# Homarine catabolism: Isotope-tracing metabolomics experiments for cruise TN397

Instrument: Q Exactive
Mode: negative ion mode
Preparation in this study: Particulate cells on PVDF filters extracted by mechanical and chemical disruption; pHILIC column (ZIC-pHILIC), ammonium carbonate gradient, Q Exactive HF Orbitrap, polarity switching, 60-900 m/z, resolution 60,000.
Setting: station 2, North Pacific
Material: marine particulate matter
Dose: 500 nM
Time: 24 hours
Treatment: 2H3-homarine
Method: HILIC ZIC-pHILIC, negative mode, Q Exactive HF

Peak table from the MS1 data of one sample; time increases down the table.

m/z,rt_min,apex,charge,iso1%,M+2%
61.0274,11.56,9.3e4,-,-,-
155.9461,11.56,4.5e4,-,-,-
78.9579,11.57,1.1e5,-,-,-
72.0079,11.57,8.9e4,-,-,-
140.0456,11.57,8.1e4,-,-,-
226.0485,11.57,7.0e4,-,-,-
215.0095,11.57,5.5e4,-,-,-
99.0076,11.57,4.6e4,-,-,-
294.0694,11.57,4.3e4,-,-,-
188.0559,11.59,3.5e5,-,-,-
256.0956,11.59,2.4e5,-,-,-
61.0359,11.59,1.4e5,-,-,-
292.0723,11.59,1.3e5,-,-,-
242.0799,11.59,1.0e5,-,-,-
162.0777,11.59,5.3e4,-,-,-
61.2216,11.59,5.1e4,-,-,-
173.9568,11.61,1.6e5,-,-,-
161.0824,11.61,7.0e4,-,-,-
135.9699,11.61,6.3e4,-,-,-
228.0696,11.61,6.0e4,-,-,-
158.0464,11.61,5.7e4,-,-,-
151.0616,11.61,5.6e4,-,-,-
115.0139,11.61,5.0e4,-,-,-
154.9465,11.62,3.9e5,-,-,-
157.0113,11.62,6.1e4,-,-,-
76.9868,11.64,3.1e5,-,-,-
96.9837,11.64,2.3e5,-,-,-
147.0289,11.64,2.1e5,-,-,-
232.9245,11.64,1.1e5,-,-,-
403.1488,11.64,8.7e4,-,-,-
174.9541,11.64,8.7e4,-,-,-
160.0620,11.64,8.0e4,-,-,-
104.0243,11.64,8.0e4,-,-,-
165.0774,11.64,7.5e4,-,-,-
82.0399,11.65,5.5e5,-,-,-
120.0556,11.65,4.4e5,-,-,-
81.0446,11.65,3.8e5,-,-,-
110.0349,11.65,3.2e5,-,-,-
122.0349,11.65,3.0e5,-,-,-
111.0553,11.65,3.0e5,-,-,-
66.0085,11.65,2.3e5,-,-,-
181.0136,11.65,2.0e5,-,-,-
255.2331,11.65,1.6e5,-,-,-
78.9656,11.65,8.8e4,-,-,-
209.9338,11.65,8.7e4,-,-,-
286.9120,11.65,8.4e4,-,-,-
95.0277,11.65,6.4e4,-,-,-
164.0821,11.65,6.2e4,-,-,-
112.0393,11.65,5.9e4,-,-,-
107.0433,11.67,3.5e5,-,-,-
210.9313,11.67,3.0e5,-,-,-
124.0506,11.67,3.0e5,-,-,-
147.0667,11.67,2.2e5,-,-,-
96.0080,11.67,1.2e5,-,-,-
137.0458,11.67,8.3e4,-,-,-
94.0035,11.67,8.2e4,-,-,-
200.0936,11.67,7.2e4,-,-,-
150.0300,11.67,6.4e4,-,-,-
185.0825,11.67,5.8e4,-,-,-
174.0778,11.67,5.3e4,-,-,-
151.0505,11.67,4.9e4,-,-,-
283.2644,11.68,1.1e5,-,-,-
237.1243,11.68,1.1e5,-,-,-
130.9563,11.68,1.0e5,-,-,-
77.9684,11.68,8.8e4,-,-,-
200.0564,11.68,7.6e4,-,-,-
320.0112,11.70,4.5e5,1,11,-
194.9053,11.70,2.1e5,-,-,-
397.9884,11.70,1.0e5,-,-,-
257.9390,11.70,9.4e4,-,-,-
103.0583,11.71,1.2e5,-,-,-
154.0613,11.71,5.4e4,-,-,-
115.0754,11.73,2.6e5,-,-,-
143.1068,11.73,1.5e5,-,-,-
129.0547,11.73,8.2e4,-,-,-
116.0342,11.73,5.3e4,-,-,-
61.0175,11.74,5.0e5,-,-,-
315.0687,11.74,1.6e5,-,-,-
170.9961,11.74,1.0e5,-,-,-
94.9305,11.74,8.8e4,-,-,-
211.9113,11.74,5.9e4,-,-,-
171.1383,11.74,4.6e4,-,-,-
86.0235,11.76,3.4e5,-,-,-
202.0030,11.76,9.2e4,-,-,-
107.0369,11.76,8.4e4,-,-,-
73.0157,11.76,8.2e4,-,-,-
168.0270,11.78,2.1e5,-,-,-
84.0191,11.78,1.4e5,-,-,-
211.0373,11.79,5.4e5,-,-,-
122.0348,11.79,2.3e5,-,-,-
160.0508,11.79,1.0e5,-,-,-
147.0421,11.79,1.0e5,-,-,-
315.0808,11.79,9.1e4,-,-,-
259.0412,11.79,8.6e4,-,-,-
132.9933,11.79,6.2e4,-,-,-
183.0670,11.79,6.1e4,-,-,-
226.9164,11.79,5.6e4,-,-,-
74.0235,11.81,5.9e5,-,-,-
194.9964,11.81,2.2e5,-,-,-
184.0622,11.81,7.1e4,-,-,-
61.0430,11.81,6.3e4,-,-,-
208.0825,11.81,5.7e4,-,-,-
115.0056,11.81,5.1e4,-,-,-
201.0776,11.81,4.6e4,-,-,-
99.0076,11.82,4.7e4,-,-,-
186.0252,11.84,2.8e5,-,-,-
134.8936,11.84,6.5e4,-,-,-
61.9959,11.85,5.7e5,-,-,-
61.0269,11.85,1.1e5,-,-,-
159.0292,11.87,9.9e4,-,-,-
339.0362,11.88,4.4e4,-,-,-
61.0015,11.90,2.9e5,-,-,-
87.0440,11.91,3.5e5,-,-,-
272.0542,11.91,1.4e5,-,-,-
217.0827,11.91,1.4e5,-,-,-
87.0076,11.93,1.9e5,-,-,-
61.0368,11.93,8.0e4,-,-,-
150.0300,11.93,5.6e4,-,-,-
116.0342,11.93,5.3e4,-,-,-
93.0002,11.93,4.5e4,-,-,-
167.0568,11.94,5.7e4,-,-,-
130.9563,11.94,5.5e4,-,-,-
151.0616,11.96,5.0e4,-,-,-
123.0553,11.97,3.4e5,-,-,-
122.0349,11.97,2.8e5,-,-,-
175.0617,11.97,1.9e5,-,-,-
162.0665,11.97,1.8e5,-,-,-
144.0557,11.97,1.6e5,-,-,-
190.0728,11.97,8.1e4,-,-,-
164.0457,11.97,6.4e4,-,-,-
156.0558,11.97,6.2e4,-,-,-
201.0777,11.97,5.6e4,-,-,-
94.0399,11.97,5.6e4,-,-,-
164.0821,11.97,5.5e4,-,-,-
191.0933,11.97,5.2e4,-,-,-
169.0512,11.97,4.9e4,-,-,-
92.0494,11.99,1.4e5,-,-,-
149.0459,11.99,1.4e5,-,-,-
225.0890,11.99,4.5e4,-,-,-
191.0565,11.99,4.5e4,-,-,-
155.9461,12.00,5.5e4,-,-,-
116.9274,12.02,2.0e5,-,-,-
61.0271,12.06,1.1e5,-,-,-
257.9389,12.06,8.9e4,-,-,-
286.9121,12.06,6.5e4,-,-,-
94.9307,12.06,5.1e4,-,-,-
89.0133,12.08,1.1e5,-,-,-
154.9465,12.10,4.8e5,-,-,-
235.9533,12.10,7.9e4,-,-,-
80.0106,12.10,5.1e4,-,-,-
174.9540,12.11,1.2e5,-,-,-
342.1124,12.11,7.5e4,-,-,-
95.0602,12.11,4.3e4,-,-,-
174.0877,12.14,1.7e5,-,-,-
131.0816,12.14,1.6e5,-,-,-
341.1090,12.16,4.3e5,-,-,-
232.9245,12.16,1.2e5,-,-,-
377.0859,12.16,7.9e4,-,-,-
161.0641,12.16,6.2e4,-,-,-
94.0035,12.16,6.1e4,-,-,-
82.9598,12.16,5.9e4,-,-,-
174.0665,12.16,5.2e4,-,-,-
87.0075,12.17,1.4e5,-,-,-
116.0706,12.17,4.9e4,-,-,-
80.9157,12.19,2.0e5,-,-,-
216.0886,12.19,7.1e4,-,-,-
183.0670,12.19,4.9e4,-,-,-
188.0572,12.19,4.8e4,-,-,-
99.0076,12.19,4.6e4,-,-,-
257.9393,12.22,5.2e4,-,-,-
88.0392,12.23,4.2e5,-,-,-
172.0095,12.23,1.1e5,-,-,-
115.0026,12.23,8.7e4,-,-,-
61.0430,12.23,5.9e4,-,-,-
200.0937,12.23,4.7e4,-,-,-
228.0696,12.23,4.4e4,-,-,-
154.0113,12.25,7.0e4,-,-,-
61.0358,12.26,9.9e4,-,-,-
155.9462,12.30,5.4e4,-,-,-
209.9337,12.31,5.8e4,-,-,-
78.9579,12.33,1.0e5,-,-,-
166.0284,12.33,7.6e4,-,-,-
145.0689,12.33,7.6e4,-,-,-
273.0383,12.33,6.6e4,-,-,-
137.0458,12.33,6.2e4,-,-,-
173.9568,12.34,1.8e5,-,-,-
214.0805,12.34,8.4e4,-,-,-
182.0581,12.36,1.0e5,-,-,-
179.0567,12.36,4.6e4,-,-,-
124.0505,12.37,2.1e5,-,-,-
244.0590,12.37,1.2e5,-,-,-
215.0094,12.37,4.9e4,-,-,-
84.0272,12.39,6.1e4,-,-,-
146.0543,12.39,4.5e4,-,-,-
191.0565,12.40,4.7e4,-,-,-
115.0753,12.43,2.5e5,-,-,-
61.0271,12.43,8.7e4,-,-,-
174.0778,12.43,5.0e4,-,-,-
82.0399,12.45,4.5e5,-,-,-
169.0975,12.45,4.4e4,-,-,-
